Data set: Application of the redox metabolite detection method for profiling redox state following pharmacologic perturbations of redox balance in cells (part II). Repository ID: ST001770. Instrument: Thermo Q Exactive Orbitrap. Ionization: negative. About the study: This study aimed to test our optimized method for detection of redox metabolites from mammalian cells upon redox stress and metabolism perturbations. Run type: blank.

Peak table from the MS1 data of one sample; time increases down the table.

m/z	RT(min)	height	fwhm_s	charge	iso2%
290.897	19.95	1.7e4	13	-	-
490.875	19.95	1.7e4	9	-	-
265.164	19.99	2.8e4	11	-	-
180.952	19.99	2.2e4	42	-	-
167.071	19.99	2.0e4	9	-	-
109.041	19.99	2.0e4	13	-	-
186.115	19.99	2.0e4	20	-	-
112.999	19.99	2.0e4	26	-	-
278.947	19.99	1.9e4	13	-	-
187.134	19.99	1.7e4	35	-	-
158.909	20.02	2.3e4	9	-	-
296.894	20.02	1.9e4	7	-	-
382.878	20.02	1.7e4	9	-	-
119.050	20.06	2.4e4	26	-	-
288.889	20.06	2.1e4	9	-	-
138.983	20.06	2.1e4	48	-	-
207.926	20.06	2.0e4	11	-	-
126.093	20.06	1.8e4	9	-	-
239.129	20.06	1.7e4	11	-	-
172.106	20.10	2.1e4	31	-	-
197.097	20.10	1.8e4	18	-	-
318.877	20.10	1.8e4	13	-	-
360.865	20.10	1.8e4	15	-	-
118.005	20.13	2.6e4	18	-	-
211.145	20.13	2.1e4	22	-	-
276.927	20.13	1.9e4	13	-	-
238.109	20.13	1.9e4	20	-	-
97.029	20.13	1.8e4	9	-	-
312.172	20.17	2.3e4	4	-	-
88.040	20.21	2.2e4	31	-	-
372.914	20.21	2.0e4	12	-	-
221.082	20.21	1.8e4	15	-	-
267.905	20.24	2.1e4	8	-	-
100.040	20.24	1.8e4	18	-	-
123.045	20.24	1.7e4	9	-	-
139.077	20.28	2.5e4	24	-	-
149.061	20.28	2.2e4	35	-	-
429.034	20.28	2.0e4	7	-	-
253.217	20.28	2.0e4	28	-	-
163.040	20.28	1.8e4	11	-	-
235.134	20.32	2.3e4	14	-	-
180.990	20.32	2.0e4	9	-	-
247.909	20.32	1.8e4	28	-	-
356.868	20.35	2.6e4	5	-	-
105.056	20.35	2.3e4	46	-	-
166.051	20.35	2.2e4	39	-	-
119.050	20.35	2.1e4	28	-	-
183.139	20.35	2.1e4	35	-	-
121.066	20.35	2.0e4	13	-	-
186.115	20.35	2.0e4	15	-	-
218.905	20.39	2.2e4	15	-	-
173.970	20.39	2.0e4	24	-	-
114.020	20.39	2.0e4	22	-	-
118.005	20.42	2.0e4	20	-	-
123.045	20.46	2.1e4	11	-	-
93.001	20.46	2.0e4	9	-	-
173.082	20.50	2.9e4	42	-	-
176.936	20.50	2.4e4	20	-	-
237.915	20.50	2.2e4	13	-	-
217.919	20.50	2.1e4	22	-	-
239.129	20.50	2.1e4	13	-	-
100.040	20.50	1.9e4	20	-	-
396.873	20.50	1.9e4	20	-	-
247.171	20.50	1.9e4	15	-	-
92.025	20.53	2.1e4	11	-	-
234.933	20.57	2.2e4	10	-	-
180.989	20.57	1.9e4	15	-	-
136.949	20.61	2.4e4	39	-	-
354.892	20.61	2.3e4	9	-	-
180.958	20.61	2.2e4	24	-	-
177.936	20.64	2.5e4	37	-	-
314.923	20.68	2.5e4	8	-	-
114.952	20.68	2.2e4	31	-	-
94.996	20.68	2.2e4	28	-	-
173.046	20.68	2.0e4	24	-	-
236.915	20.68	1.9e4	13	-	-
207.103	20.72	2.4e4	13	-	-
229.145	20.72	2.2e4	7	-	-
165.092	20.72	1.8e4	11	-	-
167.108	20.72	1.8e4	22	-	-
318.877	20.75	2.4e4	18	-	-
135.030	20.75	2.3e4	46	-	-
258.897	20.75	2.0e4	20	-	-
186.115	20.79	2.7e4	11	-	-
276.901	20.79	1.8e4	15	-	-
192.103	20.83	1.9e4	18	-	-
336.880	20.86	2.2e4	7	-	-
166.041	20.86	1.7e4	15	-	-
